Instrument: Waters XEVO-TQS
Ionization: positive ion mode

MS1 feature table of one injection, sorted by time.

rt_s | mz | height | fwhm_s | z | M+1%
176 | 85.079 | 3.1e6 | 22 | - | -
176 | 198.758 | 2.5e6 | 8 | - | -
176 | 69.269 | 2.2e6 | 29 | - | -
176 | 121.820 | 2.1e6 | 29 | - | -
178 | 131.101 | 9.9e6 | 16 | - | -
178 | 86.615 | 4.7e6 | 57 | - | -
178 | 117.723 | 3.3e6 | 149 | - | -
178 | 194.597 | 2.8e6 | 61 | - | -
178 | 194.533 | 2.6e6 | 24 | - | -
178 | 370.876 | 2.3e6 | 18 | - | -
178 | 371.068 | 2.2e6 | 18 | - | -
178 | 280.752 | 1.9e6 | 18 | - | -
180 | 68.693 | 3.6e6 | 98 | - | -
180 | 69.205 | 3.4e6 | 33 | - | -
180 | 179.043 | 3.3e6 | 55 | - | -
180 | 233.514 | 3.1e6 | 18 | - | -
180 | 223.145 | 3.0e6 | 37 | - | -
180 | 128.413 | 3.0e6 | 37 | - | -
180 | 236.139 | 2.9e6 | 43 | - | -
180 | 113.627 | 2.6e6 | 35 | - | -
180 | 145.823 | 2.0e6 | 12 | - | -
180 | 219.048 | 2.0e6 | 18 | - | -
180 | 178.723 | 1.7e6 | 14 | - | -
183 | 102.105 | 5.2e6 | 16 | - | -
183 | 101.721 | 4.1e6 | 92 | - | -
183 | 128.093 | 4.1e6 | 31 | - | -
183 | 102.233 | 3.8e6 | 18 | - | -
183 | 176.611 | 3.7e6 | 128 | - | -
183 | 127.709 | 3.5e6 | 14 | - | -
183 | 69.013 | 3.3e6 | 102 | - | -
183 | 282.929 | 2.5e6 | 18 | - | -
185 | 86.999 | 5.7e6 | 24 | - | -
185 | 87.127 | 5.6e6 | 18 | - | -
185 | 87.255 | 5.6e6 | 16 | - | -
185 | 87.319 | 5.1e6 | 16 | - | -
185 | 101.977 | 4.1e6 | 35 | - | -
185 | 152.800 | 4.0e6 | 16 | - | -
185 | 101.913 | 3.9e6 | 124 | - | -
185 | 122.012 | 3.1e6 | 18 | - | -
185 | 121.884 | 2.9e6 | 33 | - | -
